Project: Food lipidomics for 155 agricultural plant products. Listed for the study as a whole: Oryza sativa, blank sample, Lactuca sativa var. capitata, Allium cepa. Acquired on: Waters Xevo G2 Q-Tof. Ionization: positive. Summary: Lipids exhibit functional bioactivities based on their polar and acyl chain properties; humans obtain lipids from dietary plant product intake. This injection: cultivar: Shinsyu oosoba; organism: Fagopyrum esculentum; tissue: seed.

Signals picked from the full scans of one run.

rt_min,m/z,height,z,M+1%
7.67,906.7535,6.3e2,-,-
7.68,817.7200,1.2e3,-,-
7.68,904.7930,1.1e3,-,-
7.68,869.7181,9.9e2,-,-
7.68,137.0941,7.2e2,-,-
7.68,1007.8550,6.9e2,-,-
7.68,968.8165,6.7e2,-,-
7.70,921.8452,1.0e3,-,-
7.70,897.7204,1.0e3,-,-
7.70,906.7990,8.6e2,-,-
7.70,912.6987,8.5e2,-,-
7.70,1033.8918,6.4e2,-,-
7.70,964.8344,6.1e2,-,-
7.71,228.1954,1.6e3,-,-
7.71,920.7382,7.2e2,-,-
7.73,930.8181,1.4e3,-,-
7.73,704.6345,7.0e2,1,63
7.73,740.6706,6.9e2,-,-
7.73,988.8678,6.1e2,-,-
7.73,1032.8878,6.0e2,-,-
7.75,916.6718,1.4e3,1,75
7.75,986.8565,9.6e2,1,52
7.75,185.1171,7.8e2,-,-
7.75,153.0919,6.8e2,-,-
7.75,1032.8702,6.3e2,-,-
7.76,962.8388,1.5e3,-,-
7.76,211.1347,1.0e3,-,-
7.76,878.7606,8.5e2,-,-
7.77,959.8320,1.5e3,-,-
7.77,427.3808,1.2e3,-,-
7.77,229.1409,9.2e2,-,-
7.77,817.7084,9.2e2,-,-
7.77,449.3324,7.5e2,-,-
7.77,155.1083,7.1e2,-,-
7.77,213.1169,6.4e2,-,-
7.79,103.1113,1.0e3,-,-
7.79,169.0905,1.0e3,-,-
7.79,930.7983,9.7e2,-,-
7.81,190.9610,1.2e3,-,-
7.81,946.7621,7.7e2,-,-
7.81,848.6907,7.4e2,-,-
7.81,444.4036,7.0e2,-,-
7.81,201.1082,6.7e2,-,-
7.83,972.8189,1.0e3,-,-
7.83,183.1019,9.8e2,-,-
7.83,884.7656,7.3e2,-,-
7.84,754.6926,1.1e3,-,-
7.84,962.8512,1.0e3,-,-
7.86,195.1212,8.9e2,-,-
7.87,427.3740,1.9e3,-,-
7.87,716.5208,1.5e3,-,-
7.87,227.1286,1.4e3,-,-
7.87,984.8427,1.0e3,-,-
7.87,960.8144,6.7e2,-,-
7.89,227.1242,1.3e3,-,-
7.89,947.7645,1.2e3,-,-
7.89,754.6812,1.2e3,-,-
7.89,603.5995,8.3e2,-,-
7.89,629.5980,8.1e2,-,-
7.89,907.8112,7.4e2,-,-
7.89,831.7131,7.4e2,-,-
7.89,207.1589,6.7e2,-,-
7.89,111.0813,6.1e2,-,-
7.90,628.6024,1.5e3,1,49
7.90,946.8539,1.0e3,-,-
7.90,830.7249,8.7e2,-,-
7.90,205.0877,6.0e2,-,-
7.91,190.9583,1.6e3,-,-
7.91,149.0223,1.5e3,-,-
7.91,251.1853,1.5e3,-,-
7.91,602.5914,1.3e3,-,-
7.91,755.6887,9.6e2,-,-
7.92,183.1059,1.4e3,-,-
7.92,938.8118,8.6e2,-,-
7.92,399.3505,8.1e2,-,-
7.92,1010.8598,7.4e2,-,-
7.92,428.3843,6.0e2,-,-
7.94,1011.8449,1.1e3,-,-
7.94,938.7695,7.8e2,-,-
7.95,909.7473,1.4e3,-,-
7.95,965.7897,1.2e3,-,-
7.95,968.8183,1.1e3,-,-
7.95,906.8249,8.0e2,-,-
7.98,901.7139,1.4e3,-,-
7.98,781.7159,7.7e2,-,-
7.98,922.8396,6.4e2,-,-
8.00,780.6982,1.6e3,-,-
8.00,907.7793,6.3e2,-,-
8.01,932.8268,1.4e3,-,-
8.01,716.5152,1.3e3,-,-
8.01,988.8478,9.2e2,-,-
8.01,1034.8919,7.1e2,-,-
8.04,149.0243,1.8e3,-,-
8.04,211.1359,8.9e2,-,-
8.04,151.0993,7.4e2,-,-
8.07,950.7954,8.4e2,-,-
8.07,781.6822,7.5e2,-,-
8.07,915.7824,7.4e2,-,-
8.07,171.1055,7.4e2,-,-
8.07,246.1669,6.5e2,-,-
8.07,101.0596,6.0e2,-,-
8.09,211.1014,8.7e2,-,-
8.09,961.8167,7.8e2,-,-
8.09,887.7498,7.3e2,-,-
8.10,806.7215,1.8e3,1,64
8.10,228.1977,1.7e3,-,-
8.10,427.3809,1.3e3,-,-
8.10,848.7510,9.4e2,-,-
8.10,227.1315,8.6e2,-,-
8.10,916.7685,7.0e2,-,-
8.10,193.1423,6.9e2,-,-
8.12,949.7843,1.4e3,-,-
8.12,894.7885,7.2e2,-,-
8.16,893.6871,1.6e3,-,-
8.18,954.8025,8.3e2,-,-
8.18,253.1419,7.3e2,-,-
8.21,1000.8615,1.5e3,1,90
8.21,795.7111,1.4e3,-,-
8.24,901.8053,1.2e3,-,-
8.28,985.6355,1.3e3,-,-
8.31,952.7989,1.4e3,1,74
8.34,782.7210,1.8e3,-,-
8.34,976.8783,1.3e3,-,-
8.34,795.7379,6.5e2,-,-
8.37,987.8595,8.9e2,-,-
8.37,399.3465,7.2e2,-,-
8.40,951.7986,1.0e3,-,-
8.40,918.8030,7.9e2,-,-
8.44,977.8143,1.1e3,-,-
8.47,957.8378,9.8e2,1,63
8.47,956.8477,6.6e2,-,-
8.47,956.8046,6.6e2,-,-
8.50,855.7265,1.8e3,-,-
8.50,1003.8977,1.1e3,-,-
8.54,881.7221,7.6e2,-,-
8.54,872.0005,6.1e2,-,-
8.61,1016.8685,1.4e3,-,-
8.61,1001.8873,1.3e3,-,-
8.65,977.8840,7.9e2,-,-
8.65,149.0275,7.4e2,-,-
8.68,953.8244,1.2e3,-,-
8.68,427.3790,8.7e2,-,-
8.71,251.1834,1.5e3,-,-
8.71,978.8471,1.2e3,-,-
8.71,129.1049,9.4e2,-,-
8.78,810.7590,1.4e3,-,-
8.78,718.5347,9.7e2,-,-
8.78,922.8040,8.0e2,-,-
8.81,576.5035,6.3e2,-,-
8.85,931.8496,1.4e3,-,-
8.85,577.5137,1.3e3,-,-
8.85,958.8258,6.2e2,-,-
8.89,1004.8897,1.2e3,-,-
8.92,988.8516,9.4e2,-,-
8.99,957.8338,8.6e2,-,-
8.99,999.8758,8.4e2,-,-
8.99,704.6461,6.6e2,-,-
9.03,982.8823,1.0e3,-,-
9.03,371.3170,6.2e2,-,-
9.10,392.2913,1.8e3,-,-
9.10,251.1834,1.3e3,-,-
9.10,228.1977,1.1e3,-,-
9.10,849.7784,9.6e2,-,-
9.10,718.5198,7.2e2,-,-
9.13,419.3170,1.7e3,-,-
9.20,882.8265,1.1e3,-,-
9.27,885.7745,1.9e3,-,-
9.27,990.8618,1.5e3,-,-
9.31,924.7474,1.3e3,1,65
9.31,1004.9052,1.0e3,-,-
9.31,987.8783,8.3e2,-,-
9.34,228.2022,9.7e2,-,-
9.34,838.7835,7.0e2,-,-
9.38,941.8474,1.0e3,-,-
9.38,195.1209,9.7e2,-,-
9.38,1016.8803,8.4e2,-,-
9.38,929.3249,6.7e2,-,-
9.41,984.8776,1.7e3,1,51
9.41,940.8266,1.4e3,-,-
9.41,1012.8886,9.7e2,-,-
9.45,1000.8931,1.9e3,-,-
9.45,708.6566,1.6e3,-,-
9.48,1003.9021,1.7e3,-,-
9.48,1013.9054,7.6e2,-,-
9.51,211.1355,6.0e2,-,-
9.55,900.7932,1.6e3,-,-
9.55,399.3423,1.1e3,-,-
9.55,975.7773,7.9e2,-,-
9.58,279.1572,1.3e3,-,-
9.58,193.1418,1.1e3,-,-
9.58,900.7561,1.1e3,-,-
9.58,849.7670,6.6e2,-,-
9.58,155.1075,6.6e2,-,-
9.61,949.8605,1.8e3,-,-
9.61,893.8296,1.7e3,-,-
9.64,423.3964,1.6e3,-,-
9.68,1035.9328,1.6e3,1,37
9.68,1034.9387,1.2e3,-,-
9.68,983.8791,9.2e2,-,-
9.68,427.3702,6.9e2,-,-
9.71,906.6126,1.3e3,-,-
9.71,905.2968,1.1e3,-,-
9.71,237.1721,1.0e3,-,-
9.71,988.8988,9.8e2,-,-
9.71,1022.8912,8.8e2,-,-
9.71,1022.7114,7.8e2,-,-
9.75,930.5253,1.1e3,-,-
9.75,1018.8960,7.9e2,-,-
9.78,1060.9404,1.8e3,-,-
9.78,987.8782,8.8e2,-,-
9.78,1048.9310,8.8e2,-,-
9.78,444.4041,6.4e2,-,-
9.82,1005.9150,1.2e3,-,-
9.82,987.9172,7.1e2,-,-
9.82,171.1527,7.0e2,-,-
9.82,933.6778,6.5e2,-,-
9.82,183.0990,6.2e2,-,-
9.85,1014.9049,1.2e3,-,-
9.85,987.8907,1.1e3,-,-
9.85,953.7676,1.0e3,-,-
9.85,399.3518,8.4e2,-,-
9.85,1074.7198,8.3e2,-,-
9.87,114.0924,6.0e2,-,-
9.90,399.3403,9.2e2,-,-
9.92,188.9551,1.2e3,-,-
9.92,874.7887,1.2e3,-,-
9.92,420.3168,9.2e2,-,-
9.95,1074.9580,1.4e3,-,-
9.95,1086.9527,1.3e3,1,100
9.95,957.6200,7.8e2,-,-
9.99,103.1132,1.1e3,-,-
9.99,683.6570,1.1e3,-,-
9.99,958.6655,7.6e2,-,-
9.99,1041.9091,7.0e2,-,-
9.99,1040.9184,6.0e2,-,-
10.02,1028.9090,1.1e3,-,-
10.02,169.0872,8.4e2,-,-
10.02,205.0867,6.2e2,-,-
10.05,399.3467,1.3e3,-,-
10.05,371.3119,1.2e3,-,-
10.05,171.1496,9.9e2,-,-
10.05,183.1037,7.4e2,-,-
10.07,986.8846,1.7e3,-,-
10.07,880.8232,1.1e3,-,-
10.07,409.3743,8.6e2,-,-
10.07,237.1660,6.7e2,-,-
10.07,157.0883,6.7e2,-,-
10.07,904.8062,6.4e2,-,-
10.08,449.3364,7.1e2,-,-
10.11,718.5377,1.3e3,-,-
10.11,722.6823,1.2e3,-,-
10.11,723.6696,7.0e2,-,-
10.11,211.1356,6.2e2,-,-
10.15,427.3791,1.4e3,-,-
10.15,1024.9105,1.3e3,-,-
10.15,1022.9296,1.2e3,-,-
10.15,737.6896,9.2e2,-,-
10.15,672.6543,7.7e2,-,-
10.15,904.8252,7.2e2,-,-
10.15,269.1766,6.9e2,-,-
10.18,195.1232,6.4e2,-,-
10.22,988.8950,1.4e3,-,-
10.22,1062.9610,1.3e3,-,-
10.25,934.1681,7.7e2,-,-
10.25,123.0793,6.4e2,-,-
10.28,229.1445,6.3e2,-,-
10.31,1028.9242,1.9e3,-,-
10.31,958.6491,1.8e3,-,-
10.31,965.8650,9.7e2,-,-
10.31,1002.9316,9.0e2,-,-
10.31,876.7956,8.6e2,-,-
10.31,958.4273,8.3e2,-,-
10.31,848.7732,6.4e2,-,-
10.34,227.1266,8.9e2,-,-
10.34,902.8060,8.5e2,-,-
10.37,1088.9649,1.5e3,-,-
10.37,1030.9071,1.4e3,1,33
10.37,716.5093,8.4e2,-,-
10.40,718.5269,1.1e3,-,-
10.42,1011.9167,1.2e3,-,-
10.42,205.0873,8.3e2,-,-
10.45,427.3843,1.4e3,-,-
10.45,420.3220,1.1e3,-,-
10.45,1114.9970,1.0e3,1,87
10.45,421.3303,6.8e2,-,-
10.48,1101.9793,1.6e3,1,46
10.48,171.1510,9.3e2,-,-
10.48,1041.9251,8.5e2,1,75
10.48,1040.9087,6.0e2,-,-
10.51,1005.8034,1.8e3,-,-
10.51,149.0250,1.8e3,-,-
10.53,279.1636,1.3e3,-,-
10.53,1056.9398,6.5e2,1,83
10.55,190.9580,1.4e3,-,-
10.57,279.1600,1.5e3,-,-
10.57,994.8405,1.2e3,-,-
10.57,185.1149,6.5e2,-,-
10.59,193.1445,1.1e3,-,-
10.59,399.3421,1.0e3,-,-
10.59,227.1285,9.1e2,-,-
10.59,338.3437,8.9e2,-,-
10.59,183.1029,8.0e2,-,-
10.59,908.8796,6.1e2,-,-
10.61,941.8381,1.1e3,-,-
10.64,955.8047,1.8e3,-,-
10.64,1005.9190,1.3e3,-,-
10.68,1050.9384,9.7e2,1,82
10.68,169.0895,8.7e2,-,-
10.70,251.1847,1.7e3,-,-
10.70,1090.9783,1.3e3,-,-
10.70,961.2017,8.2e2,-,-
10.70,950.8679,7.9e2,-,-
10.70,449.3382,7.8e2,-,-
10.70,959.9070,7.6e2,-,-
10.70,1017.9192,7.3e2,-,-
10.73,1091.9844,1.4e3,-,-
10.73,1044.9363,8.6e2,-,-
10.73,667.7061,7.4e2,-,-
10.73,485.4150,7.2e2,-,-
10.76,716.5167,7.4e2,-,-
10.78,115.0791,6.5e2,-,-
10.78,902.8077,6.3e2,-,-
10.81,987.7838,1.7e3,-,-
10.81,718.5382,7.3e2,-,-
10.81,1060.9664,6.0e2,-,-
10.84,988.0394,9.4e2,-,-
10.84,1058.9494,7.9e2,-,-
10.84,987.5885,7.8e2,-,-
10.84,1074.9417,6.9e2,-,-
10.87,1057.9333,1.9e3,-,-
10.87,1056.9443,1.8e3,-,-
10.87,1103.9964,1.2e3,1,73
10.87,1042.9290,1.1e3,-,-
10.89,1057.9605,1.2e3,-,-
10.89,227.1306,9.7e2,-,-
10.91,449.3168,8.2e2,-,-
10.93,399.3290,9.9e2,-,-
10.96,1045.9354,8.1e2,-,-
10.96,981.8556,7.8e2,-,-
10.96,371.3112,7.3e2,-,-
10.96,123.9322,6.0e2,-,-
10.96,226.1818,6.0e2,-,-
10.98,1054.9643,1.4e3,-,-
10.98,1053.9442,1.2e3,-,-
10.98,1017.8702,1.1e3,1,83
10.98,1003.9463,8.8e2,-,-
10.98,996.8503,8.1e2,-,-
10.98,157.0896,6.9e2,-,-
10.99,980.8666,1.6e3,-,-
10.99,1033.8472,8.2e2,-,-
10.99,444.4051,7.6e2,-,-
10.99,901.8077,6.6e2,-,-
11.01,399.3477,1.3e3,-,-
11.01,183.0987,7.7e2,-,-
11.01,195.1228,7.6e2,-,-
11.01,155.1059,7.5e2,-,-
11.02,151.0976,9.4e2,-,-
11.03,420.3180,1.3e3,-,-
11.03,1054.9340,8.1e2,-,-
11.03,229.1423,8.1e2,-,-
11.05,996.8292,1.1e3,-,-
11.05,875.7772,6.9e2,-,-
11.05,211.1341,6.4e2,-,-
11.05,822.7405,6.3e2,-,-
11.06,193.1473,1.0e3,-,-
11.06,371.3143,9.2e2,-,-
11.06,1005.8868,7.3e2,-,-
11.06,900.7980,6.3e2,-,-
11.07,420.3241,1.4e3,-,-
11.07,225.1175,8.5e2,-,-
11.07,449.3398,9.9e2,-,-
11.07,169.0857,8.9e2,-,-
11.07,279.0957,6.8e2,-,-
11.07,450.3372,6.5e2,-,-
11.07,251.1828,1.7e3,-,-
11.07,1041.9469,1.3e3,-,-
11.07,850.7715,1.0e3,-,-
11.07,205.0866,6.9e2,-,-
11.09,171.1487,1.1e3,-,-
11.09,207.1599,8.1e2,-,-
11.09,213.1487,7.0e2,-,-
11.09,1021.8397,7.0e2,-,-
11.09,1006.8933,6.1e2,-,-
11.10,1042.9615,8.4e2,-,-
11.10,428.3809,7.4e2,-,-
11.12,420.3153,1.1e3,-,-
11.12,1005.8569,6.9e2,-,-
11.12,718.5242,6.4e2,-,-
11.13,227.1270,1.2e3,-,-
11.13,874.7900,7.9e2,-,-
11.13,101.0572,7.7e2,-,-
11.13,937.8834,7.1e2,-,-
11.15,936.8965,1.1e3,-,-
11.15,985.8394,6.8e2,-,-
11.16,1005.9082,1.4e3,-,-
11.16,978.9429,6.7e2,-,-
11.16,1006.9277,6.5e2,1,49
11.17,965.8852,1.8e3,-,-
11.17,1032.9248,9.2e2,-,-
11.17,1033.9501,8.5e2,1,72
